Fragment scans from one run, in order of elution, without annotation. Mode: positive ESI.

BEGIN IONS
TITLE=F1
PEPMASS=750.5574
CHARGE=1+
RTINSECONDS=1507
390.2753 264
418.3200 186
419.3827 185
432.4034 172
433.3824 163
626.5215 457
663.4514 273
689.8575 245
690.5233 380
692.5061 144
715.6200 440
731.6976 326
732.5267 999
733.5988 618
END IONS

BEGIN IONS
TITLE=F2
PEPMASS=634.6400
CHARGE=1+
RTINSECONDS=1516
252.2686 96
253.2723 113
264.2687 718
265.2720 999
266.2743 284
282.2793 161
283.2824 225
284.2851 73
368.3886 57
616.6364 132
634.6428 58
END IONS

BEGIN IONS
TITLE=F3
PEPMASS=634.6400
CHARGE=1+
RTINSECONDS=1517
264.2401 320
265.2206 467
266.2185 209
604.5753 142
615.7704 168
616.5892 999
END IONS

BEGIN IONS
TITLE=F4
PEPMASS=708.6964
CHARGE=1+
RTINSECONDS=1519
409.3208 193
435.3983 115
632.6061 733
635.4031 119
648.6796 320
649.8697 241
650.6611 692
652.5266 106
660.6962 114
663.4642 166
672.5333 144
673.6425 353
690.4793 999
691.4579 791
END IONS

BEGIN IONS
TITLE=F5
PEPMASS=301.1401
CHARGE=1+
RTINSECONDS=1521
147.0812 31
151.9085 24
163.9351 24
197.1459 30
236.9452 23
240.2915 134
243.8744 41
245.0522 43
255.1953 30
266.2177 46
273.1926 27
283.0907 140
284.2667 73
301.1358 999
END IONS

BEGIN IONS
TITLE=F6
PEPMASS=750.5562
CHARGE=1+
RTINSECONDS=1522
361.2721 160
364.2506 169
387.2849 98
390.2288 999
432.3505 290
433.3860 301
434.3182 70
609.5602 78
671.5988 101
690.4930 68
715.6255 138
731.6696 131
732.5449 346
733.6263 119
END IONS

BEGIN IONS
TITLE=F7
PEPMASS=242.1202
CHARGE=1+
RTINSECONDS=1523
98.0626 55
100.0635 44
138.0913 70
168.1118 54
169.1544 217
181.0727 145
182.0142 737
183.0316 79
195.9401 124
200.0301 240
224.0337 999
225.2216 188
END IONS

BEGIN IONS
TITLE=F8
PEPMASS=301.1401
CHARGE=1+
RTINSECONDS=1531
166.0102 107
168.0217 105
171.1133 129
185.0860 400
216.1647 130
240.2906 999
241.1615 133
242.0880 214
245.1118 351
255.1982 200
260.0097 151
269.1001 111
281.1513 132
283.2336 913
END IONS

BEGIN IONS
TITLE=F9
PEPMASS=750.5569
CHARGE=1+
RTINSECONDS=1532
364.2946 239
387.2030 120
390.2305 234
392.2405 186
432.2701 999
453.3927 550
465.1998 107
491.3106 246
561.3932 173
690.5258 182
715.5606 265
731.7587 176
732.5059 418
733.5927 226
END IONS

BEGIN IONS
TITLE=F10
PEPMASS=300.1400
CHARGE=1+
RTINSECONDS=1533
105.9866 215
140.1832 511
152.1406 259
154.9320 301
188.1703 401
207.1310 158
238.2670 199
240.9747 979
244.2667 448
245.2558 274
254.2127 385
264.2117 184
265.1911 401
283.2664 999
END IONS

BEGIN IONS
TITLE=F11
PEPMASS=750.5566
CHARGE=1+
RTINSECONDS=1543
451.3656 182
453.3453 999
477.3823 351
479.4092 104
491.3617 414
493.4294 86
505.4626 87
507.4327 87
561.4728 288
575.4315 323
715.6173 151
732.6130 176
733.6157 212
750.5534 345
END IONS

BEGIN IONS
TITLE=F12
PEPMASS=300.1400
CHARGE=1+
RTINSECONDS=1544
112.0289 74
115.0276 62
138.1585 136
147.1145 119
186.1069 66
200.1312 268
215.1458 93
222.1802 64
240.1633 188
255.2332 70
258.2004 107
266.0368 91
282.2524 961
283.1779 999
END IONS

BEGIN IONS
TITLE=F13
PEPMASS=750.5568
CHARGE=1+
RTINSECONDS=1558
361.3221 275
364.2364 280
390.2126 999
451.4470 153
494.4895 202
522.5474 544
549.5872 257
550.6002 172
626.4481 146
663.4896 195
715.5948 257
732.0044 234
732.7076 946
733.5576 317
END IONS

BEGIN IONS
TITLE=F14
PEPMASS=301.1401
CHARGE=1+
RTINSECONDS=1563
109.0875 25
135.9594 33
137.0515 22
139.1278 18
143.0347 23
173.1071 15
181.0686 18
188.9771 64
213.2689 31
245.0267 62
253.1909 39
272.0303 18
282.1859 20
301.1369 999
END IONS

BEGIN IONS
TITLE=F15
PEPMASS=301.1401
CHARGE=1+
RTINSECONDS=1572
137.0783 166
139.0721 189
173.0359 262
198.0832 238
213.0675 266
217.1990 252
218.0727 175
240.2963 633
241.1760 218
245.1252 999
255.1079 185
259.3242 282
266.1570 163
283.1427 857
END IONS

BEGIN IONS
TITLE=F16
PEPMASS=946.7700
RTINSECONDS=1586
337.2733 147
338.2683 122
598.4901 155
599.5191 306
600.5221 433
601.4990 264
623.5256 374
624.4949 999
625.4943 722
626.5474 86
648.4978 173
649.4992 161
928.7155 425
929.7233 822
END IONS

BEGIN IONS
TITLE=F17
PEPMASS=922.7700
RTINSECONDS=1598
598.4510 44
599.4919 273
600.4692 632
601.4537 552
602.4575 100
603.4874 91
623.4634 101
624.4592 201
625.4420 191
626.4389 49
627.4855 43
887.6469 73
904.7015 235
905.6641 999
END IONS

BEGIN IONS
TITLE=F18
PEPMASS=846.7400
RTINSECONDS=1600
546.4948 48
547.4925 172
548.4519 367
549.4375 350
574.4661 88
575.4609 104
599.4869 62
600.5122 234
601.4725 327
811.6536 79
829.0131 125
829.6695 999
END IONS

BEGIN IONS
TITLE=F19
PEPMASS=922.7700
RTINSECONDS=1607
574.5058 136
575.5278 213
576.5272 272
577.5052 220
599.5324 187
600.5093 340
601.5298 365
602.5323 217
603.5309 182
623.5161 130
625.5304 177
627.5470 123
904.7294 200
905.7502 999
END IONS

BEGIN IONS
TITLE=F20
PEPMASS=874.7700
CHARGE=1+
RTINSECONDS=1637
574.4444 94
575.4581 166
576.4630 280
577.4510 323
578.4544 85
579.4517 79
599.4680 67
600.4479 249
601.4357 306
602.4694 41
603.4692 57
839.6003 96
857.6081 999
END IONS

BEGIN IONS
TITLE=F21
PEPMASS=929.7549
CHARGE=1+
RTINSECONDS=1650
597.4979 31
599.4877 71
603.5341 26
623.4880 64
625.5382 300
626.5073 61
647.5041 618
648.5005 125
649.5204 74
673.5106 185
674.5452 44
929.7451 999
END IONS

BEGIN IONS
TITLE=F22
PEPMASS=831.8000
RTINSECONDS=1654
225.2213 62
226.2242 46
523.4704 120
524.4761 404
525.4788 416
570.5485 228
571.5510 840
572.5541 999
END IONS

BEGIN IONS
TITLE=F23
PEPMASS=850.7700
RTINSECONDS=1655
549.4493 291
550.4893 999
551.4699 998
552.4900 67
553.4652 61
575.5184 146
576.4954 496
577.4819 675
578.4883 297
579.4881 346
603.5117 58
604.5189 213
605.5180 322
833.6500 300
END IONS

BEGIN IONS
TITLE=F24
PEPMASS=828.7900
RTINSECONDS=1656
225.2216 62
271.2896 46
523.4720 441
569.5413 999
END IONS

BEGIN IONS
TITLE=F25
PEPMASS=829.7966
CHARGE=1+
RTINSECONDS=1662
523.4685 225
524.4362 381
570.5458 522
571.4990 999
813.7334 68
END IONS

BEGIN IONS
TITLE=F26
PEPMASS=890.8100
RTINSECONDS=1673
589.4927 269
590.5016 808
591.4771 973
592.4761 644
593.4717 669
601.4816 214
602.4748 794
603.4689 879
604.4660 218
605.4855 216
616.4683 128
617.4753 147
855.7132 134
873.7094 999
END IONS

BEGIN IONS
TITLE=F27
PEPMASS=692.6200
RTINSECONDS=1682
199.1046 46
209.0086 42
369.4072 503
370.3875 999
371.3376 639
675.3878 724
END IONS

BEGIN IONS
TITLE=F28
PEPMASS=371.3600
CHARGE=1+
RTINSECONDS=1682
136.0263 539
162.0730 625
204.1078 460
205.1003 463
234.1308 670
244.1550 999
245.2065 797
258.1565 486
259.1331 746
260.1744 505
261.1824 527
274.1747 490
288.1831 492
289.2079 738
END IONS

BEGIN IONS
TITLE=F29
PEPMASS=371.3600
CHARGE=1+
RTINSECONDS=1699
162.0467 448
204.0947 445
216.1524 437
230.1365 410
234.1346 401
243.1594 405
244.1569 999
245.1475 591
258.1716 553
259.1555 547
260.1644 624
274.2014 467
288.2046 581
289.2187 445
END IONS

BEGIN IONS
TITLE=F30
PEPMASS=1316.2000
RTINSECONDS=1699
982.8004 62
1069.2208 132
1172.1350 92
1184.2937 75
1226.7898 77
1256.4750 63
1257.2180 79
1270.7982 66
1278.0793 67
1280.0629 88
1284.0612 109
1297.8608 646
1298.9502 999
1299.8861 80
END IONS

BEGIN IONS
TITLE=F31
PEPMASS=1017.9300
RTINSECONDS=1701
369.2473 999
493.3635 85
565.3981 74
647.4998 276
649.4813 613
END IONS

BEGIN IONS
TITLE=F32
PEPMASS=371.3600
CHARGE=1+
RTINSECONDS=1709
136.0479 494
148.0332 482
162.0900 650
190.1548 491
204.1566 465
216.2000 508
234.2040 669
244.1835 999
245.2035 785
258.1870 576
259.2237 581
260.2331 641
288.2575 582
289.2635 502
END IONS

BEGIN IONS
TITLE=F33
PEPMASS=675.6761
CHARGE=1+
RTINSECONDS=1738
101.1254 111
103.1041 119
114.0284 130
117.8702 119
147.1160 142
181.9620 128
284.8149 148
305.2441 913
306.2491 999
307.2499 251
337.7542 146
340.1510 121
405.0739 128
639.4855 154
END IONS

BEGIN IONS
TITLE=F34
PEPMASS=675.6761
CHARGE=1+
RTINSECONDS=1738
305.2164 842
306.2219 999
307.2375 324
369.3101 636
370.3295 85
371.3689 50
657.6318 44
END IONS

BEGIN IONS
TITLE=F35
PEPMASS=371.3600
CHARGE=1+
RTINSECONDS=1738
162.0731 449
190.0819 439
204.1279 479
216.1448 507
234.1657 510
243.1675 411
244.1643 999
245.1768 524
258.1807 591
259.1764 659
260.2045 727
274.2188 525
288.2287 587
289.2106 523
END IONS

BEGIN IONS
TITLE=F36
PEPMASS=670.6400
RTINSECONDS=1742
303.2315 999
369.4425 161
370.4350 295
371.3247 139
433.2471 49
501.6812 40
555.5315 66
582.3293 43
652.5815 216
653.3708 133
END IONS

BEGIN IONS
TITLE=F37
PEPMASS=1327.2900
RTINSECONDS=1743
674.4031 279
891.6944 752
942.8532 506
949.9627 999
1211.1733 149
1247.6088 719
1265.0005 147
1267.5189 371
1291.9517 590
1308.6979 747
END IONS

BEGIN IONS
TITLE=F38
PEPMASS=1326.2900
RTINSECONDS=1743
345.1650 183
674.6118 435
1054.9469 190
1077.5768 335
1108.0519 298
1139.1656 359
1257.6488 229
1265.2069 458
1266.5819 587
1282.4425 999
1294.5859 373
1296.1444 297
1308.3038 306
1309.2003 617
END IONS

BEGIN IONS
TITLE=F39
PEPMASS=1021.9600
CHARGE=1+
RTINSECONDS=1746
369.2369 695
370.2665 999
371.3083 285
650.5652 223
651.5524 299
652.5347 559
653.5366 401
691.5745 274
704.4834 195
732.6142 217
733.6636 270
738.7338 305
739.6471 411
1003.8700 234
END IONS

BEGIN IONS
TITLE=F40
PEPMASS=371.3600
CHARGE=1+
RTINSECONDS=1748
135.1297 535
136.0102 496
161.0644 512
162.0694 685
190.1951 471
204.1177 552
216.1344 463
234.2024 539
244.1901 999
245.2177 752
259.1809 467
260.1915 621
261.2096 484
289.2321 748
END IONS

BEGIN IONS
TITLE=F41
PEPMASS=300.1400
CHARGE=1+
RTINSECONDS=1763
129.0857 68
193.0524 128
194.0756 75
223.1556 302
240.1931 307
241.1283 198
245.0926 286
254.2003 385
265.1571 69
268.1815 186
271.0398 186
281.9290 755
283.1586 999
284.0452 154
END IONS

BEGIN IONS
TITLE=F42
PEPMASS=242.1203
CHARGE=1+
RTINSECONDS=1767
98.0566 115
140.0631 70
164.0565 81
169.0962 373
181.9977 999
183.0226 162
184.0444 142
186.0356 84
196.1862 129
200.0263 167
206.1850 154
223.1794 83
224.1972 836
225.1060 283
END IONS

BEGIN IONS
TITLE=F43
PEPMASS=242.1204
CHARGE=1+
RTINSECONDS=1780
74.0814 62
98.0476 59
139.9589 66
156.1479 132
163.9492 80
169.0222 186
181.9153 999
183.0685 182
195.1235 60
196.0927 178
199.9117 329
206.1331 157
224.0822 942
225.1410 549
END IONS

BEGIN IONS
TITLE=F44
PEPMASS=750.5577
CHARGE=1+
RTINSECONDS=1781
614.3875 661
626.6077 473
662.5004 372
663.5904 426
665.3049 502
676.4341 334
689.7452 311
690.5109 591
692.3933 714
715.3718 419
731.6909 478
732.5593 999
733.4745 969
745.2102 421
END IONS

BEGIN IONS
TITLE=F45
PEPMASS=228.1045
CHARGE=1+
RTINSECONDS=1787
113.0894 63
142.0025 56
167.1628 67
168.0338 186
168.9900 214
170.0485 509
182.2020 58
183.0040 63
187.2385 209
193.0648 211
194.2367 63
200.1295 125
210.0418 999
210.9821 400
END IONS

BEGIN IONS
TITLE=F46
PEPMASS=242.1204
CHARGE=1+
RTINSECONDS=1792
98.0583 95
110.1054 47
168.0649 54
169.1412 233
181.9686 999
183.0757 159
184.0059 158
196.1234 189
200.0854 185
206.1027 60
207.1659 73
223.1768 50
224.2283 720
225.1731 294
END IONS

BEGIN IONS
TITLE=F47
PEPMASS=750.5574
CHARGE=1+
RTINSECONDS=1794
478.2217 178
532.1774 174
537.5847 167
663.4203 300
665.0957 497
690.0603 306
690.9088 261
691.6680 300
692.4791 348
715.5663 358
718.6047 241
731.4852 243
732.5095 999
733.6033 570
END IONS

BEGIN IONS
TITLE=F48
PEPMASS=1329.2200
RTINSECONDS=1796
675.4850 999
676.5190 926
893.9117 111
960.0318 67
1173.8016 99
1187.4191 189
1230.0342 115
1241.5461 72
1268.9124 274
1282.7439 73
1284.7250 68
1285.9282 75
1310.9038 206
1312.0330 110
END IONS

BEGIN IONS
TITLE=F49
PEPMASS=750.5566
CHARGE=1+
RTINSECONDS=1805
414.2871 114
614.0643 249
615.0580 288
626.6520 277
662.8885 140
664.7928 132
665.4740 447
690.4786 412
691.3984 191
692.3609 219
715.6686 283
732.4225 999
733.4320 497
741.5332 114
END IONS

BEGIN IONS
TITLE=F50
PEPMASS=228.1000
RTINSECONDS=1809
110.0504 91
111.9908 121
134.0268 75
150.0195 207
155.0979 200
168.0126 372
169.0561 283
169.9711 406
186.0692 189
187.1378 244
192.1303 391
193.1781 287
210.0736 999
211.2066 570
END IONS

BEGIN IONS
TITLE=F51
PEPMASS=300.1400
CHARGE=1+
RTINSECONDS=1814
128.1209 145
136.9679 291
169.0393 184
171.0365 117
185.1686 114
204.0237 155
205.0920 191
226.9447 122
239.8712 128
242.0217 138
258.9769 188
265.0923 199
282.1216 545
283.1817 999
END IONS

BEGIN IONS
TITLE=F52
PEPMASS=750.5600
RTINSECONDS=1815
578.3802 239
607.5212 257
614.1378 335
663.3759 290
665.1611 496
666.1225 292
687.4728 383
690.4127 466
692.3462 756
714.7733 242
715.7342 593
731.8285 422
732.6521 999
733.5161 580
END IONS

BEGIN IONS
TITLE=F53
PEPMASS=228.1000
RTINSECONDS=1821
102.0968 88
112.1220 109
123.0881 135
134.9129 199
168.2108 571
169.1537 325
170.0870 728
175.1776 118
182.2099 222
187.0737 517
192.1579 516
193.1909 519
210.2262 999
211.2368 994
END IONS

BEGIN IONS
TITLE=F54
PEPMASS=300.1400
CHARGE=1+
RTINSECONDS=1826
95.0320 128
99.9689 140
114.0063 190
127.0941 405
161.0562 246
163.1398 326
199.9586 137
240.2542 497
244.9237 213
258.2945 477
267.7755 104
280.7676 101
282.3069 302
283.1167 999
END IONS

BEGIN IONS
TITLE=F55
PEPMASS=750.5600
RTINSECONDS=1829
576.3173 137
613.9992 394
620.2256 129
626.5978 137
663.4984 208
665.6199 340
676.3503 193
689.5783 153
690.7783 460
692.3626 379
693.3868 130
718.4191 130
732.4714 999
733.5295 627
END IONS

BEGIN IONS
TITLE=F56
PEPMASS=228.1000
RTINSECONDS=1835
110.8837 129
128.0318 139
168.0240 379
169.0057 380
169.9866 457
175.1721 216
186.1008 313
186.9502 108
192.1338 348
193.1819 272
196.1664 106
200.0792 156
209.9882 999
211.0251 499
END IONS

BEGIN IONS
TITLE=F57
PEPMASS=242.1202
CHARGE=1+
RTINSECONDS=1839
81.0986 57
98.0594 113
123.0968 87
168.1228 122
169.0670 154
171.8698 58
181.0775 165
181.9513 999
183.1178 241
196.0122 179
198.0934 81
199.9463 182
224.1613 977
225.1102 291
END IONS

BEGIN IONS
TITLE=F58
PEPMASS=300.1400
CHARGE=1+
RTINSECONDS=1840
79.0683 103
102.0780 239
114.0870 170
123.0298 178
129.1047 298
157.1897 161
166.0886 176
180.0323 68
200.0623 142
208.1681 99
254.2569 114
264.1751 119
282.0781 999
283.2249 781
END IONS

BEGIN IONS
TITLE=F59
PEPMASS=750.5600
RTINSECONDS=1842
303.2267 999
304.1607 225
536.2611 137
614.0018 198
662.6161 154
663.6052 244
665.1638 211
690.4036 334
692.3803 420
714.2253 175
715.3935 163
731.6755 323
732.6368 767
733.6128 321
END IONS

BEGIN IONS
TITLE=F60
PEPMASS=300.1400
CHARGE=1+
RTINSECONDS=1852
71.0960 118
96.0010 127
112.9382 97
121.0281 99
169.0135 73
185.0270 120
197.9628 73
223.2032 64
226.0194 106
254.1832 83
257.0328 310
259.1306 79
282.1180 301
283.0580 999
END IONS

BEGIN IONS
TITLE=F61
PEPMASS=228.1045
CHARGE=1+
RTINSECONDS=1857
152.1169 93
168.1501 703
169.2044 184
170.0327 451
182.2181 334
185.9325 240
187.1892 244
192.1642 503
193.2254 96
199.2419 111
200.1907 109
205.1242 119
210.0642 999
211.1287 696
END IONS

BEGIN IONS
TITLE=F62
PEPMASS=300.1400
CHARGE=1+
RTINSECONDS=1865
106.1171 133
114.0551 240
145.9999 75
149.0000 85
151.0050 91
166.0836 82
192.9423 307
212.0720 122
234.1711 67
240.1210 185
258.1897 146
264.3320 172
282.1265 999
283.1499 792
END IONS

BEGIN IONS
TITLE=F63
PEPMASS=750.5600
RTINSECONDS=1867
430.2457 164
519.2670 170
614.5631 236
626.7201 214
663.3545 494
665.3430 393
676.5654 198
690.3841 312
691.4413 273
692.3624 548
715.5834 212
731.7175 191
732.5497 999
733.5813 385
END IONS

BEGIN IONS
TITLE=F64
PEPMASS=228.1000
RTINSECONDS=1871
110.1279 71
114.0077 73
115.1415 92
123.1020 103
168.0726 529
169.0429 241
170.0794 583
182.0861 218
186.0052 236
187.0143 315
192.1153 302
196.0887 72
209.9622 999
211.0358 414
END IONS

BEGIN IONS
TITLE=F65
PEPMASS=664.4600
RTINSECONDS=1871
395.2646 42
495.2661 239
496.2692 603
551.3288 223
552.3323 999
607.3912 62
608.3952 591
629.5361 65
647.5469 128
664.4616 102
END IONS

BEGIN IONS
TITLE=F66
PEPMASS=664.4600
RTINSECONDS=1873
552.2094 177
607.2666 130
608.2688 999
629.4195 112
646.4221 79
647.4014 84
END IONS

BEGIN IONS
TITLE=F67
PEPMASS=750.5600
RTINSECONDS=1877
593.3242 168
613.9653 180
632.3964 167
636.2773 164
663.4196 293
665.2431 398
677.5069 165
690.4747 726
691.8286 182
692.5482 536
715.6740 261
732.3484 999
733.3159 615
740.9648 147
END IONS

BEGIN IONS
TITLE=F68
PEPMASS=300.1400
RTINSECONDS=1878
167.9304 120
171.0216 79
195.1860 216
198.0787 54
206.1722 50
212.2285 84
240.0416 196
241.1103 206
245.0734 203
247.2649 72
255.1859 177
258.0142 41
265.1938 108
283.1003 999
END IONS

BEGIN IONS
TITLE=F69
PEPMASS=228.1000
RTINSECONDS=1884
112.1385 169
151.0393 110
156.1024 215
165.0563 124
168.1059 761
169.1209 391
170.0723 928
182.1184 607
186.0439 331
186.9927 389
192.1935 430
193.1223 289
210.1380 999
211.2271 453
END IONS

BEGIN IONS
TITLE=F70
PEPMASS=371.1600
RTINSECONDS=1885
129.0857 302
133.0099 259
147.0158 340
176.9013 257
209.0587 275
241.1938 254
244.1944 258
255.1237 277
259.2439 766
283.2339 263
297.2797 287
311.2206 275
353.2815 999
355.0438 289
END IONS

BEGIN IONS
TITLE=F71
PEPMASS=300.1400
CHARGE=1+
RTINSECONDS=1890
81.1052 176
105.0117 103
110.0436 147
156.0589 144
156.9974 129
161.0032 156
164.0580 221
164.9999 98
171.0698 215
229.0370 194
245.0650 999
272.3316 179
282.2048 207
283.1648 920
END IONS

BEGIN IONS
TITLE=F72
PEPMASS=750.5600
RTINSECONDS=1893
614.0273 233
661.5664 166
662.3282 156
663.4542 227
665.5581 265
689.4579 160
690.4150 485
691.3912 209
692.2989 586
714.4099 233
720.8033 196
731.6484 203
732.6635 999
733.5767 364
END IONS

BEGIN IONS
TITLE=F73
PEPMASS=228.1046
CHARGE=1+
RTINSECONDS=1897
122.0551 113
152.0571 127
168.1012 638
169.0851 256
170.0899 534
181.0555 122
182.1093 344
186.0887 203
187.0067 230
192.1563 382
193.1086 384
200.1295 117
210.0280 999
211.0632 910
END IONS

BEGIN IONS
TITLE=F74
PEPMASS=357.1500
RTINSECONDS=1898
123.0369 153
136.9449 228
197.0439 285
209.0240 744
224.9751 209
227.0654 158
251.0048 149
265.1668 449
269.0084 294
283.0582 883
296.2063 146
297.0925 392
321.1529 199
339.0569 999
END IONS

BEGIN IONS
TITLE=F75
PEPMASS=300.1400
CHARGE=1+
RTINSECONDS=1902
81.0528 68
128.0358 160
151.9712 329
156.1115 337
177.0161 185
197.9467 211
212.0905 883
225.0837 207
228.1117 286
240.0230 343
243.1775 310
257.9054 78
282.1240 999
283.1449 345
END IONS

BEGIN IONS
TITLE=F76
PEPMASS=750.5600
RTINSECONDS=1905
548.3806 164
614.2899 323
620.3110 300
639.2503 201
652.6718 177
662.3816 229
663.4918 187
665.3701 372
690.4637 734
692.4166 792
714.6804 270
715.7813 257
732.4788 999
733.4628 963
END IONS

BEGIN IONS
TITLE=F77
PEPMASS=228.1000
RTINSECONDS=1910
109.9861 124
140.1687 116
156.9394 67
168.1556 453
169.1157 272
170.0483 326
171.8824 109
182.1481 108
186.9998 113
192.0609 319
193.0505 185
198.2436 75
210.1375 999
211.2083 340
END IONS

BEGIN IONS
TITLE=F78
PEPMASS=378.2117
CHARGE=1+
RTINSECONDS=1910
107.9657 228
113.0596 248
165.0697 269
236.0681 571
242.0342 311
261.0447 601
262.0471 847
280.0571 999
316.2687 290
360.1104 334
360.1999 224
360.2570 406
END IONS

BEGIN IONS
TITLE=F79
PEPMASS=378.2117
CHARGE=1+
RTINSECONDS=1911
97.0825 131
99.0088 176
109.0074 133
111.0635 146
115.0240 144
123.0404 236
141.0512 127
241.9945 170
290.1307 328
318.1281 185
319.2123 240
320.3422 163
360.1781 999
361.1105 562
END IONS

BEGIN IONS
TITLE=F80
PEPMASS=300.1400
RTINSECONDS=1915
131.9949 60
136.9555 57
198.1139 149
236.2536 77
240.0037 148
245.2376 54
246.1942 49
253.1161 60
255.0230 52
258.2714 128
272.2986 57
282.8190 999
END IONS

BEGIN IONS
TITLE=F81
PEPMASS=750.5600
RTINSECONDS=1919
614.0182 375
615.0098 238
620.2892 216
663.2406 273
665.1354 702
690.4922 551
692.4784 525
706.4782 199
707.3313 189
714.3663 266
732.3549 999
733.4601 486
741.2305 185
742.0117 195
END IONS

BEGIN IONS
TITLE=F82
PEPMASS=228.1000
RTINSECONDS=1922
112.0953 146
134.0469 152
151.1938 76
167.9270 982
169.1069 638
170.1330 929
172.0128 103
175.2157 74
186.1451 431
187.0049 328
191.0502 238
192.2032 999
193.1404 627
211.2291 916
END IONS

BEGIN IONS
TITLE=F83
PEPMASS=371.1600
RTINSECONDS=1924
128.8470 280
147.0758 247
183.0588 230
223.1393 221
239.1402 265
240.8806 347
255.1400 241
259.0928 999
268.2201 412
283.0444 338
288.9720 346
311.0369 449
353.1902 775
355.1295 408
END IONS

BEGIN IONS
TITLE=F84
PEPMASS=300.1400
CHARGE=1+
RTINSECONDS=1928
83.0025 165
95.1083 251
99.9729 326
127.0609 180
141.1452 424
168.0587 243
187.0505 178
209.1143 228
239.9931 575
245.1579 728
264.2238 215
265.2704 503
282.2924 999
283.1570 567
END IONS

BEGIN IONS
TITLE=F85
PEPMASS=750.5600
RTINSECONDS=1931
548.3838 114
614.2200 168
615.1276 172
626.7180 263
661.5995 134
663.4562 213
665.1134 495
690.3972 579
691.3619 204
692.2935 549
693.2123 119
697.3348 132
732.5353 999
733.5671 210
END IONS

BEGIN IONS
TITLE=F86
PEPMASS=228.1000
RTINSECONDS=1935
110.0372 92
139.0717 92
140.1841 101
141.0402 100
164.0703 119
168.1324 579
169.1606 512
170.1687 999
187.1735 196
192.1220 552
193.1424 296
196.1404 104
210.1938 964
211.2629 871
END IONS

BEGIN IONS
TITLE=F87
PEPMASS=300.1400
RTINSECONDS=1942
101.0250 160
165.1866 129
196.0595 170
210.0161 182
215.1291 165
227.1803 223
240.2943 149
241.3016 691
242.1581 570
247.0987 166
265.1932 123
272.1340 376
281.1977 139
283.1803 999
END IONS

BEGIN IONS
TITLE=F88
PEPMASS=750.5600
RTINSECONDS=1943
479.1987 217
490.1606 207
614.1108 615
615.1371 177
663.1062 225
665.4965 334
688.7191 220
690.4626 597
691.2552 345
692.3933 974
704.6801 193
731.7529 297
732.6091 999
733.4461 273
END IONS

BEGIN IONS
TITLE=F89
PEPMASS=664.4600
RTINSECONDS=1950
395.2647 54
495.2657 242
496.2689 651
551.3284 235
552.3323 999
607.3887 66
608.3948 625
629.5355 65
647.5460 128
664.4602 115
END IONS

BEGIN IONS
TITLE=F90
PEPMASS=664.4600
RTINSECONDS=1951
551.2770 48
552.2705 178
607.5317 160
608.3460 999
629.4407 117
646.5123 84
647.4746 85
END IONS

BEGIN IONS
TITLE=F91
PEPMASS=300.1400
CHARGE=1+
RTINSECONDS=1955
86.0796 135
95.1330 131
139.0695 485
152.1650 144
154.9247 157
171.0844 458
179.1790 272
227.1565 249
230.7525 135
239.0199 177
239.9336 701
245.0586 999
282.1470 672
283.2631 746
END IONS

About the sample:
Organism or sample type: Homo sapiens
Instrument: LTQ Velos ETD
Preparation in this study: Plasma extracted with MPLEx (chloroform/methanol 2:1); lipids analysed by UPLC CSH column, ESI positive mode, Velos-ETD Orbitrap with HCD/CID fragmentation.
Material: blood plasma
Method: LC-MS/MS lipidomics, positive mode
Clinical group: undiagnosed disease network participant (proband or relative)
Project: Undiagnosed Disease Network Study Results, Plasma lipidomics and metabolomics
